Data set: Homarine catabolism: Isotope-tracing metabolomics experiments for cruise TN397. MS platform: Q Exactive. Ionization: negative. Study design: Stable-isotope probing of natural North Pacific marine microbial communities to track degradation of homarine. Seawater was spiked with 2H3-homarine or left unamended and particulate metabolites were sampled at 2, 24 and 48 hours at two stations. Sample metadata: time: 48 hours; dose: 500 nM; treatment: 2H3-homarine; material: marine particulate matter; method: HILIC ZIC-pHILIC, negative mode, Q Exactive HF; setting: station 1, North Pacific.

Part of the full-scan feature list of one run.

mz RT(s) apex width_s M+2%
61.0368 705 6.8e4 10 -
99.0076 705 4.5e4 7 -
136.9571 705 4.5e4 7 -
212.2399 705 4.2e4 7 -
96.9184 705 3.9e4 5 -
94.9306 706 1.1e5 16 -
87.0440 707 3.9e5 65 -
73.0283 707 3.2e5 173 -
91.0209 708 3.0e5 227 -
117.0182 708 9.2e4 27 -
62.9697 709 6.4e4 6 -
61.9695 709 6.2e4 7 -
115.0057 709 4.3e4 14 -
116.9275 710 2.6e5 166 -
76.9868 710 2.5e5 13 -
122.0349 711 3.2e5 9 -
101.0345 711 9.6e4 14 -
100.0029 711 8.0e4 71 -
79.0289 711 6.1e4 12 -
227.0572 711 4.6e4 10 -
151.0506 712 4.4e4 6 -
283.2644 713 1.3e5 89 -
168.0270 713 1.1e5 13 -
186.0253 714 2.0e5 16 -
320.0112 714 1.1e5 14 -
205.1594 714 6.5e4 82 -
259.0131 714 4.9e4 9 -
122.0349 715 3.7e5 10 -
110.0349 715 3.4e5 21 -
124.0506 715 2.8e5 57 -
175.0618 715 2.1e5 14 -
181.0136 715 1.7e5 14 -
140.0456 715 8.9e4 18 -
225.0891 715 8.0e4 15 -
202.0029 715 7.3e4 19 -
107.0369 715 6.9e4 5 -
203.0934 715 5.0e4 4 -
156.0558 715 4.5e4 11 -
200.0570 715 4.5e4 12 -
158.0162 715 3.9e4 9 -
191.0933 716 6.3e4 28 -
315.0690 717 8.1e4 10 -
147.0513 717 5.1e4 12 -
194.9964 718 1.6e5 13 -
171.1384 718 6.0e4 9 -
137.0458 718 5.0e4 11 -
61.9981 719 1.4e5 78 -
193.0726 719 7.0e4 12 -
154.0613 719 5.9e4 11 -
99.0076 719 4.6e4 19 -
94.9559 719 3.9e4 11 -
318.0582 720 7.1e4 15 -
200.0937 721 8.1e4 36 -
151.0616 721 6.5e4 13 -
179.0567 721 6.4e4 23 -
174.0778 721 5.8e4 16 -
93.0447 721 5.4e4 8 -
210.0780 721 5.0e4 9 -
108.0444 721 4.5e4 8 -
124.0464 721 4.4e4 18 -
199.0732 721 3.9e4 10 -
134.8936 722 7.6e4 15 -
178.0615 722 6.4e4 11 -
228.0888 722 5.7e4 10 -
61.0174 724 5.0e5 11 -
226.9029 724 4.1e4 6 -
94.9307 725 5.7e4 9 -
122.0349 726 3.2e5 4 -
95.0279 726 5.3e4 6 -
85.0396 726 4.4e4 8 -
196.0623 726 4.3e4 10 -
61.0044 727 9.1e4 20 -
113.0233 727 5.8e4 10 -
61.0011 729 3.6e5 8 -
215.0094 729 4.5e4 10 -
377.0857 731 1.2e5 11 -
126.0299 731 6.3e4 9 -
131.0816 731 5.4e4 7 -
115.0057 731 4.1e4 17 -
116.0342 731 3.8e4 12 -
141.0006 733 9.1e4 25 -
148.0620 733 5.6e4 24 -
112.9981 734 2.2e5 25 -
114.0185 734 1.6e5 37 -
112.0141 734 1.3e5 17 -
93.0195 734 1.1e5 20 -
68.0242 734 1.1e5 21 -
157.0071 734 9.6e4 4 -
96.0192 734 7.7e4 12 -
128.0091 734 6.6e4 19 -
171.1382 734 5.3e4 32 -
119.0353 734 4.6e4 10 -
154.0613 734 4.1e4 5 -
124.0505 735 2.8e5 5 -
210.0591 735 1.9e5 20 -
119.0604 735 1.2e5 12 -
129.0911 735 1.1e5 159 -
93.0447 735 6.9e4 19 -
143.0352 735 5.7e4 20 -
200.0573 735 5.5e4 8 -
122.0713 735 4.9e4 6 -
127.0390 735 4.4e4 9 -
93.0334 736 3.3e5 165 -
87.0075 736 1.8e5 273 -
158.0464 736 8.5e4 33 -
157.0113 736 8.2e4 24 -
82.9598 736 6.8e4 42 -
85.0395 736 4.7e4 8 -
117.0199 736 4.4e4 6 -
125.0346 737 1.6e5 22 -
157.1225 737 1.3e5 36 -
100.0392 737 1.2e5 67 -
140.0456 737 1.0e5 23 -
139.0503 737 9.8e4 20 -
142.0401 737 7.8e4 9 -
135.9700 737 5.8e4 35 -
133.0324 737 5.6e4 11 -
169.0512 737 5.5e4 7 -
230.1046 737 5.0e4 5 -
187.0243 737 4.7e4 14 -
151.0504 737 4.2e4 23 -
124.0506 738 2.9e5 6 -
173.0825 738 1.6e5 21 -
151.0616 738 6.4e4 10 -
228.0888 738 6.3e4 73 -
115.0291 738 5.9e4 9 -
193.0726 738 5.1e4 10 -
189.0776 739 1.8e5 24 -
215.0738 739 1.3e5 27 -
121.0590 739 4.3e4 9 -
115.0753 739 3.6e5 177 -
88.0392 739 1.8e5 12 -
172.0096 739 7.9e4 11 -
228.0697 739 7.2e4 18 -
113.0232 739 5.3e4 35 -
80.0106 739 5.1e4 35 -
138.0299 740 1.2e5 31 -
429.1248 740 7.7e4 12 -
212.9375 740 4.8e4 26 -
212.1316 740 4.3e4 16 -
170.9963 740 4.0e4 13 -
87.0440 741 4.2e5 147 -
214.0804 741 1.3e5 32 -
226.9031 741 5.0e4 16 -
180.9575 741 5.0e4 8 -
114.0185 742 1.6e5 4 -
155.9461 742 5.6e4 21 -
103.0389 742 3.8e4 5 -
92.9588 743 1.2e5 49 -
117.0447 743 7.5e4 14 -
227.0575 743 4.6e4 12 -
211.9120 744 4.5e4 6 -
184.0068 745 2.5e5 224 -
130.0400 746 5.4e5 21 -
134.0350 746 5.3e5 25 -
163.0617 746 5.1e5 48 -
118.0400 746 4.7e5 48 -
66.0085 746 4.6e5 11 -
171.0669 746 4.6e5 12 -
123.0553 746 4.4e5 135 -
90.0086 746 4.2e5 9 -
95.0239 746 4.2e5 75 -
107.0239 746 4.2e5 24 -
110.0349 746 4.2e5 24 -
157.0511 746 4.1e5 27 -
124.0504 746 4.0e5 5 -
108.0192 746 3.6e5 11 -
93.0083 746 3.5e5 24 -
147.0668 746 3.1e5 9 -
186.0779 746 2.8e5 34 -
121.0396 746 2.6e5 24 -
162.0665 746 2.5e5 48 -
138.0663 746 2.4e5 25 -
69.0082 746 2.4e5 14 -
96.0556 746 2.4e5 36 -
144.0558 746 2.3e5 10 -
177.0775 746 2.0e5 24 -
116.0243 746 1.9e5 25 -
89.0133 746 1.9e5 19 -
146.0714 746 1.9e5 8 -
84.0191 746 1.8e5 25 -
133.0397 746 1.7e5 19 -
160.0621 746 1.6e5 11 -
78.9177 746 1.5e5 31 -
119.0240 746 1.5e5 30 -
187.0620 746 1.5e5 25 -
184.0622 746 1.4e5 5 -
146.0351 746 1.3e5 10 -
165.0774 746 1.1e5 41 -
183.0670 746 9.2e4 55 -
174.0778 746 8.7e4 30 -
137.0458 746 8.6e4 25 -
119.0353 746 8.2e4 5 -
201.0778 746 8.1e4 6 -
191.0567 746 8.0e4 22 -
156.0558 746 7.9e4 22 -
97.0032 746 7.8e4 6 -
203.0933 746 7.6e4 76 -
95.0603 746 7.4e4 60 -
146.0544 746 6.6e4 23 -
